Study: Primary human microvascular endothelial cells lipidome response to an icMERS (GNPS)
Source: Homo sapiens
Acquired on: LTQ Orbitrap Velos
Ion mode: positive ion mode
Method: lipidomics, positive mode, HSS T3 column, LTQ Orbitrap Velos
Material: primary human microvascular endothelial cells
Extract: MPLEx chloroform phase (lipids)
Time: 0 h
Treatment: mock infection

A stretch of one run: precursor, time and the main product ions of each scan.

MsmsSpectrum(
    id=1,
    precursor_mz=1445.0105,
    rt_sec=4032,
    mz=np.array([1439.2430, 1409.2920, 1397.4093, 1212.1498, 1193.9528, 1151.8372, 899.5475, 897.4990, 879.4198, 873.1869, 871.6541, 869.4225, 853.5490, 844.5636, 836.5536, 825.3586, 581.5280, 372.3929]),
    abundance=np.array([37, 21, 31, 28, 19, 22, 29, 25, 26, 20, 94, 30, 100, 30, 29, 28, 25, 24])
)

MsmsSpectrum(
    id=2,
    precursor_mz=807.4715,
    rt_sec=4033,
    mz=np.array([340.0035, 186.0771, 185.0763, 184.0728, 124.9993]),
    abundance=np.array([5, 11, 24, 100, 4])
)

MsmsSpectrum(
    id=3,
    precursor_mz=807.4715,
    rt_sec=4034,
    mz=np.array([790.4000, 788.9321, 751.6474, 692.5547, 678.3276, 650.4169, 636.2825, 622.3887, 608.3596, 594.2983, 580.2646, 566.1940, 552.2772, 433.4747, 339.9810, 186.0669, 185.0532, 184.0531]),
    abundance=np.array([100, 9, 10, 5, 5, 6, 8, 6, 6, 5, 6, 5, 5, 12, 16, 5, 11, 42])
)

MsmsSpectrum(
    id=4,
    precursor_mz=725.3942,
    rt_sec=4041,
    mz=np.array([708.4070, 707.7480, 706.7589, 669.5568, 667.7319, 613.5622, 601.6224, 571.6824, 524.6013, 516.6505, 454.4861, 365.2523, 364.3033, 361.2868, 351.3243, 339.9678, 333.4139, 202.2157]),
    abundance=np.array([45, 53, 17, 52, 4, 7, 3, 3, 10, 6, 3, 8, 13, 4, 100, 21, 27, 5])
)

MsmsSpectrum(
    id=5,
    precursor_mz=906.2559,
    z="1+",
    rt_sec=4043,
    mz=np.array([429.0869, 415.0356, 400.9834, 359.0273, 355.0689, 344.9757, 341.0166, 299.0608, 285.0089, 281.0503, 266.9982, 239.0942, 225.0424, 221.0836, 207.0319, 184.0728, 149.0444, 147.0652]),
    abundance=np.array([15, 9, 9, 28, 45, 4, 39, 17, 13, 25, 7, 10, 16, 34, 6, 100, 19, 7])
)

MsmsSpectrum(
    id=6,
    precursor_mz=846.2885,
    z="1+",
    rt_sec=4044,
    mz=np.array([369.1211, 355.0691, 299.0610, 295.1022, 285.0083, 281.0504, 239.0943, 225.0424, 221.0838, 209.0109, 207.0319, 185.0765, 184.0729, 167.0548, 149.0445, 147.0652, 124.9994]),
    abundance=np.array([7, 10, 22, 22, 2, 33, 26, 48, 86, 3, 18, 3, 100, 4, 33, 11, 2])
)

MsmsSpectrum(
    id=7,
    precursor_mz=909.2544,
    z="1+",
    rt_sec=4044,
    mz=np.array([361.0246, 360.0278, 359.0271, 358.0657, 357.0662, 356.0694, 355.0688, 343.0144, 342.0167, 341.0164, 299.0605, 281.0499, 225.0423, 222.0834, 221.0836, 185.0766, 184.0728, 149.0443]),
    abundance=np.array([9, 8, 12, 8, 14, 16, 18, 13, 12, 17, 9, 13, 11, 10, 19, 12, 100, 16])
)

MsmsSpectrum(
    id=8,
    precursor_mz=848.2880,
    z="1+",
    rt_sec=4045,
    mz=np.array([301.0580, 299.0608, 283.0474, 282.0506, 281.0501, 239.0942, 227.0385, 226.0424, 225.0423, 223.0800, 222.0840, 221.0836, 207.0317, 185.0764, 184.0728, 167.0549, 149.0444, 147.0652]),
    abundance=np.array([8, 24, 14, 12, 38, 29, 16, 17, 72, 20, 24, 100, 30, 9, 75, 8, 62, 19])
)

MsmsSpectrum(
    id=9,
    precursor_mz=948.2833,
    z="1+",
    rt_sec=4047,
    mz=np.array([932.9518, 931.9681, 930.9168, 913.8904, 895.8732, 894.8350, 893.7120, 892.0486, 889.8065, 877.6897, 831.5486, 651.6356, 615.5964, 614.5944, 613.5744, 601.6164, 600.6147, 599.6376]),
    abundance=np.array([18, 100, 62, 41, 27, 18, 18, 21, 16, 15, 18, 19, 16, 18, 32, 17, 17, 19])
)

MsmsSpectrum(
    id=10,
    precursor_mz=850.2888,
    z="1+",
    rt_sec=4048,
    mz=np.array([301.0575, 299.0610, 297.0998, 283.0473, 282.0506, 281.0502, 239.0941, 227.0386, 226.0425, 225.0423, 223.0803, 222.0844, 221.0837, 207.0315, 184.0728, 151.0410, 149.0444, 147.0650]),
    abundance=np.array([17, 17, 16, 25, 18, 23, 29, 27, 20, 55, 49, 38, 94, 19, 100, 18, 52, 18])
)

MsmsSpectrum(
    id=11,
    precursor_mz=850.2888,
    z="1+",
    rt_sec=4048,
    mz=np.array([833.1194, 831.8683, 373.0903, 372.1063, 371.1217, 370.1296, 369.0924, 298.0865, 297.0743, 296.0788, 295.1036, 283.0120, 281.0022, 224.9978, 223.0581, 222.0601, 221.0491, 208.9997]),
    abundance=np.array([92, 30, 29, 44, 100, 56, 53, 22, 87, 48, 60, 22, 17, 21, 58, 45, 84, 18])
)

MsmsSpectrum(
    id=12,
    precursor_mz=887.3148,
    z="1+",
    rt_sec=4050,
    mz=np.array([871.8663, 870.9340, 870.0518, 852.0607, 845.8611, 844.7577, 828.9882, 827.8867, 703.7655, 617.6231, 615.6354, 591.5992, 589.5151, 575.6346, 569.5278, 531.5260, 504.5131, 502.4653]),
    abundance=np.array([92, 92, 100, 14, 13, 17, 19, 23, 16, 17, 34, 27, 19, 28, 25, 45, 49, 25])
)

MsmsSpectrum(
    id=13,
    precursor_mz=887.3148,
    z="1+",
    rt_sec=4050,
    mz=np.array([780.2017, 694.5351, 675.9227, 545.6457, 472.2395, 423.7878, 267.2207, 258.2951, 204.2313, 186.0760, 185.0764, 184.0727, 163.1148, 111.0412]),
    abundance=np.array([4, 3, 3, 3, 4, 3, 3, 3, 4, 4, 11, 100, 3, 4])
)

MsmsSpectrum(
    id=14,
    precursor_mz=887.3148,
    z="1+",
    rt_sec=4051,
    mz=np.array([870.8643, 869.8860, 868.9466, 854.9779, 852.8909, 851.8054, 843.7693, 843.0114, 829.9380, 827.9274, 826.8489, 813.9990, 800.0461, 757.6902, 745.6932, 702.8409, 630.6941, 184.1258]),
    abundance=np.array([17, 100, 70, 10, 11, 13, 17, 8, 10, 26, 25, 7, 7, 8, 8, 12, 7, 10])
)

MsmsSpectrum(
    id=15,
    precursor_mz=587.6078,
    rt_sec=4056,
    mz=np.array([570.4313, 569.6101, 551.6926, 543.6644, 531.4250, 529.6157, 527.6306, 499.6082, 275.2812, 233.2542, 191.1880, 179.2316, 177.1441, 167.1436, 151.1520, 149.1040, 137.0921, 123.1002]),
    abundance=np.array([7, 100, 7, 3, 4, 10, 3, 3, 3, 4, 11, 3, 5, 11, 3, 5, 3, 3])
)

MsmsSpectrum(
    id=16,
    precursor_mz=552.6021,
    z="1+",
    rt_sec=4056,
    mz=np.array([552.6038, 534.5955, 533.5836, 314.3045, 300.3254, 297.3340, 296.3305, 295.3181, 294.3147, 282.3152, 272.2944, 268.2994]),
    abundance=np.array([100, 5, 5, 2, 5, 3, 12, 3, 2, 1, 2, 1])
)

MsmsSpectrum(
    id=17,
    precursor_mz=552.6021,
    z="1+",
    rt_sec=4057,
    mz=np.array([535.6834, 534.6652, 533.6459]),
    abundance=np.array([39, 100, 55])
)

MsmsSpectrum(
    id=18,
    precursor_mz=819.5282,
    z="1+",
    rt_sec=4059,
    mz=np.array([802.5448, 801.8853, 800.9846, 634.6702, 464.1336, 463.4771, 445.4767, 321.9922]),
    abundance=np.array([16, 7, 5, 3, 2, 100, 55, 16])
)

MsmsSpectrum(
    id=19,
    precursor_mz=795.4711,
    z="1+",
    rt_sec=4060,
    mz=np.array([778.5844, 777.9449, 777.0037, 776.2670, 759.8973, 739.6484, 738.7208, 654.7128, 493.3788, 421.4169, 403.4383, 339.9878, 184.0340]),
    abundance=np.array([18, 25, 7, 2, 3, 8, 4, 7, 2, 100, 42, 15, 4])
)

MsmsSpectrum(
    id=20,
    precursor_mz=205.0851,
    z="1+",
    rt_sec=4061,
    mz=np.array([205.0856, 200.2320, 177.0917, 159.0460, 149.1325, 137.0488, 135.1156, 126.9226]),
    abundance=np.array([73, 51, 59, 54, 89, 53, 100, 59])
)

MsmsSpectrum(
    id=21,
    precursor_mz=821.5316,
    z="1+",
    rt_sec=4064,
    mz=np.array([804.5255, 803.8669, 803.0470, 765.7410, 761.6292, 723.7486, 680.7235, 636.6449, 466.0959, 465.4714, 463.5314, 462.8721, 445.4485, 349.3899, 323.9393, 323.0710, 321.9511, 184.0489]),
    abundance=np.array([54, 42, 17, 8, 4, 3, 4, 6, 3, 100, 89, 5, 52, 4, 12, 9, 15, 8])
)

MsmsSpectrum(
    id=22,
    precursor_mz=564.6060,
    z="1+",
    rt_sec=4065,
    mz=np.array([547.5494, 546.6125, 284.3288]),
    abundance=np.array([7, 15, 100])
)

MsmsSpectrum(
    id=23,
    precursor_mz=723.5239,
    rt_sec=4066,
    mz=np.array([706.7082, 705.7361, 704.7698, 688.6661, 667.6024, 424.4441, 423.2711, 340.3206, 339.3253, 254.0015, 209.9933]),
    abundance=np.array([15, 11, 5, 10, 3, 4, 3, 2, 2, 100, 3])
)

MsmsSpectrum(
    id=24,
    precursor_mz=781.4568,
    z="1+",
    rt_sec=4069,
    mz=np.array([764.5998, 763.8203, 762.8073, 746.8425, 725.6959, 724.7103, 407.4167, 392.3176, 390.2988, 389.4225, 340.0186, 291.3173]),
    abundance=np.array([25, 25, 10, 5, 11, 3, 100, 3, 4, 44, 19, 3])
)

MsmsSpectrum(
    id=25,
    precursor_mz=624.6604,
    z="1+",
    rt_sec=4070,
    mz=np.array([607.6715, 606.7181, 605.7408, 589.6641, 588.7393, 571.6160, 568.6139, 508.6754, 494.6585, 480.5216, 452.5092, 368.4355, 356.4014, 323.3210, 300.3454, 296.3500, 267.2831]),
    abundance=np.array([74, 100, 69, 83, 7, 10, 19, 8, 11, 6, 9, 47, 22, 8, 23, 25, 7])
)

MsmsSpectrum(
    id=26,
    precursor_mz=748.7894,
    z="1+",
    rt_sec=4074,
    mz=np.array([731.8117, 730.8658, 716.7963, 713.7505, 712.9348, 703.7968, 692.7793, 690.7980, 688.7426, 685.7211, 675.8340, 607.6565, 605.6443, 449.5024, 385.3430, 364.4200, 339.3165, 184.0301]),
    abundance=np.array([100, 62, 4, 30, 4, 5, 7, 7, 7, 6, 5, 12, 3, 9, 6, 16, 8, 49])
)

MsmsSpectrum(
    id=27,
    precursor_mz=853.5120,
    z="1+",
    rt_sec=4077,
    mz=np.array([795.7892, 794.6089, 793.6075, 648.6357, 479.4800, 185.0768, 184.0728, 146.9812, 124.9997, 111.1166, 109.1006, 97.1005, 95.0847]),
    abundance=np.array([16, 8, 3, 5, 3, 9, 100, 11, 3, 3, 3, 4, 3])
)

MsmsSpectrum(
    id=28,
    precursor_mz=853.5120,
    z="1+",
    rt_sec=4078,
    mz=np.array([836.4878, 835.2851, 795.8984, 794.7670, 793.8103, 479.5298]),
    abundance=np.array([100, 11, 7, 9, 9, 72])
)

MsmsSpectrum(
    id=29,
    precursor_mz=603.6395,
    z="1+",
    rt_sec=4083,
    mz=np.array([586.7637, 585.6819, 584.7734, 567.7431, 561.6262, 547.5809, 545.6168, 529.5683, 519.4472, 449.4901, 435.4042, 393.4559, 351.3451, 321.2897, 265.2685, 165.2045, 151.1595, 141.1649]),
    abundance=np.array([4, 100, 8, 9, 8, 6, 12, 10, 10, 5, 10, 8, 6, 8, 29, 7, 5, 4])
)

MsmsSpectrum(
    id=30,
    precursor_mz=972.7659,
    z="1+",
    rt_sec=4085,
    mz=np.array([938.8692, 830.6556, 814.7628, 796.7396, 637.5357, 609.4830, 495.4318, 483.3568, 467.3979, 465.4368, 439.3830, 438.4117, 437.3918, 399.1833, 383.2443, 381.2037, 355.3548, 353.2421]),
    abundance=np.array([9, 15, 24, 13, 14, 27, 8, 30, 100, 11, 42, 8, 16, 12, 21, 8, 15, 16])
)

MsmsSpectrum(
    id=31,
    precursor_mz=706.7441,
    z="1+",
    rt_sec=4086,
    mz=np.array([689.7703, 688.7546, 674.7021, 671.8175, 670.7127, 661.7332, 660.8093, 650.8438, 648.7662, 646.7640, 643.7582, 604.8767, 565.7171, 501.6069, 398.3706, 366.4235, 352.4286, 184.0415]),
    abundance=np.array([70, 100, 9, 9, 6, 4, 3, 3, 4, 6, 5, 2, 3, 2, 3, 3, 4, 27])
)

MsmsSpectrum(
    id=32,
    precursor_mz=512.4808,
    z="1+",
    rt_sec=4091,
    mz=np.array([494.5618, 300.4544]),
    abundance=np.array([36, 100])
)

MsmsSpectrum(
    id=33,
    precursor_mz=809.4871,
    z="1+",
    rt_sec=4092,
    mz=np.array([793.3499, 792.3255, 791.0243, 753.7161, 436.4158, 435.4368, 418.4393, 417.4576, 339.9916]),
    abundance=np.array([2, 17, 2, 2, 9, 100, 5, 53, 17])
)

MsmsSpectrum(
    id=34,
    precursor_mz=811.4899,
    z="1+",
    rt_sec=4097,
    mz=np.array([803.0421, 794.5565, 793.8923, 792.6494, 752.6973, 452.7322, 447.4456, 437.4617, 435.4819, 419.5129, 418.4931, 417.4937, 416.6759, 361.2918, 341.9968, 341.1618, 340.0335, 319.2830]),
    abundance=np.array([4, 41, 15, 6, 3, 7, 4, 92, 100, 46, 29, 49, 3, 4, 17, 7, 13, 4])
)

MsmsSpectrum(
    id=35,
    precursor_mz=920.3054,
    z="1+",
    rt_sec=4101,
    mz=np.array([356.0691, 355.0688, 300.0611, 299.0608, 296.1025, 295.1021, 282.0508, 281.0501, 240.0950, 239.0942, 226.0424, 225.0423, 222.0842, 221.0837, 207.0318, 184.0727, 149.0444, 147.0652]),
    abundance=np.array([7, 9, 10, 27, 8, 19, 15, 38, 9, 31, 15, 67, 27, 100, 25, 19, 47, 14])
)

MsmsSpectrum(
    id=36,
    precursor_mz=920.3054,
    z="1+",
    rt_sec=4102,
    mz=np.array([369.1208, 359.0271, 355.0693, 341.0169, 313.1127, 299.0610, 295.1023, 285.0089, 281.0504, 239.0944, 225.0424, 221.0838, 209.0111, 207.0320, 184.0729, 167.0550, 149.0445, 147.0653]),
    abundance=np.array([8, 2, 12, 4, 3, 29, 22, 3, 40, 30, 60, 100, 5, 23, 9, 5, 42, 14])
)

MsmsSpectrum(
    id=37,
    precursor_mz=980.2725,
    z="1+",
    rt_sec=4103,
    mz=np.array([416.0361, 415.0349, 360.0276, 359.0273, 356.0691, 355.0689, 342.0169, 341.0166, 300.0611, 299.0607, 285.0089, 282.0505, 281.0502, 239.0940, 225.0422, 221.0835, 149.0444, 147.0652]),
    abundance=np.array([29, 31, 30, 57, 40, 77, 45, 76, 25, 63, 27, 41, 100, 27, 55, 90, 81, 26])
)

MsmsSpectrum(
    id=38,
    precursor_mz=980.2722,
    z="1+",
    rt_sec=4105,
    mz=np.array([429.0866, 415.0355, 400.9834, 359.0272, 355.0688, 344.9748, 341.0165, 326.9649, 299.0607, 285.0087, 281.0501, 266.9984, 239.0942, 225.0422, 221.0836, 207.0319, 149.0443, 147.0652]),
    abundance=np.array([25, 45, 19, 59, 82, 13, 90, 12, 68, 26, 100, 16, 28, 52, 86, 19, 67, 20])
)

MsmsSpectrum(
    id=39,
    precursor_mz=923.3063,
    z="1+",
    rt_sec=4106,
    mz=np.array([300.0615, 299.0610, 295.1024, 283.0479, 282.0508, 281.0504, 240.0954, 239.0946, 227.0388, 226.0424, 225.0425, 223.0803, 222.0843, 221.0840, 207.0320, 184.0730, 149.0446, 147.0652]),
    abundance=np.array([13, 23, 14, 16, 23, 33, 14, 31, 19, 27, 69, 28, 41, 100, 26, 63, 54, 18])
)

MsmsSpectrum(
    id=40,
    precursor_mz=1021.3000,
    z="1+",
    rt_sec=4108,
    mz=np.array([1014.1829, 1012.1077, 1005.1315, 1004.1000, 964.1356, 962.9005, 961.8500, 949.0206, 910.9227, 909.9809, 712.0165, 648.4465, 526.7111, 525.7829, 498.6597, 497.5428, 496.1962, 413.1821]),
    abundance=np.array([12, 22, 81, 100, 19, 15, 12, 13, 14, 14, 12, 11, 19, 39, 26, 12, 12, 12])
)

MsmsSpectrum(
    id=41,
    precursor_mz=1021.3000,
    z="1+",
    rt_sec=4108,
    mz=np.array([1004.0464, 1002.9760, 964.0551, 961.9011, 961.0287, 947.0551, 919.0911, 909.0504, 888.9871, 763.5567, 658.6195, 630.5073, 613.7117, 538.6755, 525.7524, 524.7066, 369.3686, 311.8008]),
    abundance=np.array([64, 63, 16, 23, 20, 16, 18, 25, 11, 11, 27, 12, 11, 12, 100, 68, 11, 11])
)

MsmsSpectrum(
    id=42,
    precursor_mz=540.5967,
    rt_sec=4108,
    mz=np.array([540.5970, 522.5878, 521.5844, 297.3340, 296.3307, 283.3188, 282.3150, 232.1691]),
    abundance=np.array([100, 2, 9, 3, 2, 3, 2, 2])
)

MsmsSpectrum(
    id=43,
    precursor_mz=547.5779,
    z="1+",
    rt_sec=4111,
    mz=np.array([530.5424, 529.6021, 477.5735, 474.4796, 449.4790, 435.4853, 421.4425, 407.4806, 393.4428, 379.4445, 365.3381, 337.3716, 309.3674, 265.2537, 193.2124, 165.1472, 151.1285, 123.0901]),
    abundance=np.array([45, 100, 9, 37, 9, 10, 10, 10, 14, 10, 10, 9, 8, 15, 14, 10, 23, 9])
)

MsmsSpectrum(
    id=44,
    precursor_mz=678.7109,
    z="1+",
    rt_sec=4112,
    mz=np.array([662.8065, 661.7886, 660.8237]),
    abundance=np.array([100, 99, 57])
)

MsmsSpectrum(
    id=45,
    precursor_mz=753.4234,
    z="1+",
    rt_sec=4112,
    mz=np.array([697.5653, 696.5502, 641.5037, 585.4406]),
    abundance=np.array([51, 2, 100, 9])
)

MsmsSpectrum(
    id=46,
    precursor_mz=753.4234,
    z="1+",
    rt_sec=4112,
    mz=np.array([736.5825, 735.8118, 697.6721, 696.9966, 641.5947, 379.3828, 361.3517]),
    abundance=np.array([3, 4, 100, 11, 9, 7, 2])
)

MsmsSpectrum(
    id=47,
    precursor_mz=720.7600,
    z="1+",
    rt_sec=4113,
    mz=np.array([703.8066, 702.8158, 686.8661, 685.7787, 684.7661, 675.9161, 674.8604, 665.7502, 664.8115, 662.7017, 660.7285, 657.7761, 648.8356, 595.3840, 579.7316, 469.1517, 436.4220, 184.0512]),
    abundance=np.array([99, 100, 4, 21, 11, 3, 5, 4, 4, 8, 5, 3, 3, 30, 5, 5, 3, 40])
)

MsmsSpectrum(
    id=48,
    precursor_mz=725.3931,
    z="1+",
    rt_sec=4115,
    mz=np.array([708.4485, 707.7404, 706.7571, 689.7490, 688.7047, 669.5875, 668.6489, 667.7558, 473.4335, 440.4481, 365.3178, 364.2557, 362.3212, 361.2673, 351.3560, 340.0067, 333.3562, 325.2752]),
    abundance=np.array([21, 100, 87, 5, 7, 9, 3, 3, 2, 4, 6, 8, 2, 3, 39, 9, 10, 4])
)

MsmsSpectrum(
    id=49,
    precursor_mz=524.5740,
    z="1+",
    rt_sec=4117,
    mz=np.array([507.6638, 506.6725]),
    abundance=np.array([51, 100])
)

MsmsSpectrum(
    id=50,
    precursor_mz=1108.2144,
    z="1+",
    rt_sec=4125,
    mz=np.array([556.6186, 555.6160, 554.6132, 553.6102, 552.6072, 536.6030, 298.3373, 297.3340, 296.3306]),
    abundance=np.array([21, 70, 100, 65, 16, 3, 4, 6, 4])
)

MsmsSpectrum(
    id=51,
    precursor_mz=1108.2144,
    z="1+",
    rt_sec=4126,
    mz=np.array([556.4988, 555.4743, 554.6356, 553.9470, 553.2786]),
    abundance=np.array([10, 52, 100, 67, 40])
)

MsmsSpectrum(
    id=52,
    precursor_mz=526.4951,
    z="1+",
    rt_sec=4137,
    mz=np.array([526.5834, 525.9760]),
    abundance=np.array([100, 11])
)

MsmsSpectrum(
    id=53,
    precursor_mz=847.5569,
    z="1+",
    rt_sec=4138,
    mz=np.array([830.6425, 829.9574, 828.9843, 787.8142, 786.6888, 662.7043, 661.7528, 491.5709, 490.9360, 473.5746, 321.9646, 184.0728]),
    abundance=np.array([12, 9, 7, 3, 3, 16, 3, 100, 11, 71, 14, 8])
)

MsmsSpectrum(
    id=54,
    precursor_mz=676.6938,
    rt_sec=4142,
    mz=np.array([659.7260, 658.7610, 649.7678, 648.8087, 644.7676, 641.7252, 640.7146, 634.7553, 620.7129, 619.9241, 618.8047, 321.3424]),
    abundance=np.array([100, 54, 10, 20, 4, 10, 4, 3, 11, 2, 2, 3])
)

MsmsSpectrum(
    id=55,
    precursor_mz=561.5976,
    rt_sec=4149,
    mz=np.array([543.6786, 505.5892, 491.5847, 477.5774, 463.5286, 435.5353, 421.4817, 407.4569, 393.4482, 379.4256, 365.4086, 351.3887, 337.4065, 309.3495, 295.3470, 165.1962, 151.1755, 123.1026]),
    abundance=np.array([100, 14, 12, 15, 12, 16, 17, 13, 13, 11, 11, 12, 11, 10, 9, 16, 11, 11])
)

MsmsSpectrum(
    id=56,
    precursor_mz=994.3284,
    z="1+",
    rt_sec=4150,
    mz=np.array([702.6147, 544.1440, 441.4878, 410.4103, 394.0612, 355.0706, 320.1003, 299.0607, 295.1020, 281.0504, 266.9955, 239.0943, 225.0423, 221.0837, 209.0113, 207.0321, 149.0444, 147.0655]),
    abundance=np.array([3, 3, 3, 3, 3, 15, 3, 27, 20, 43, 3, 26, 64, 100, 4, 22, 41, 13])
)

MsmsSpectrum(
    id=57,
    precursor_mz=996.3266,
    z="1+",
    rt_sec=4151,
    mz=np.array([355.0693, 300.0603, 299.0605, 295.1018, 283.0484, 282.0519, 281.0504, 239.0944, 227.0389, 226.0419, 225.0423, 223.0795, 222.0844, 221.0835, 209.0112, 207.0315, 149.0443, 147.0651]),
    abundance=np.array([10, 9, 26, 18, 13, 11, 39, 33, 10, 10, 67, 11, 27, 100, 7, 22, 52, 16])
)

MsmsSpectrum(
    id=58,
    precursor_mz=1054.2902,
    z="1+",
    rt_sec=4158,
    mz=np.array([429.0877, 415.0354, 400.9837, 359.0275, 355.0688, 344.9753, 341.0166, 326.9651, 299.0608, 285.0089, 281.0502, 266.9984, 239.0942, 225.0424, 221.0837, 207.0318, 149.0444, 147.0652]),
    abundance=np.array([12, 33, 20, 43, 100, 14, 59, 13, 58, 29, 82, 18, 23, 45, 84, 17, 55, 16])
)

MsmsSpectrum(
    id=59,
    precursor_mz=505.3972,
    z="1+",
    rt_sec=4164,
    mz=np.array([496.7405, 487.5443, 486.7636, 445.7017, 431.4836, 421.4746, 417.2766, 361.3813, 333.4122, 305.2864, 253.2050, 193.2271, 179.1571, 165.1402, 151.1502, 137.1517, 125.0222, 109.1223]),
    abundance=np.array([6, 100, 7, 7, 7, 6, 6, 5, 5, 5, 4, 8, 5, 7, 12, 13, 8, 9])
)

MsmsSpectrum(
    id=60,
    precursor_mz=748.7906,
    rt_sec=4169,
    mz=np.array([748.7883, 730.7491, 385.2730, 185.0768, 184.0728]),
    abundance=np.array([18, 3, 3, 3, 100])
)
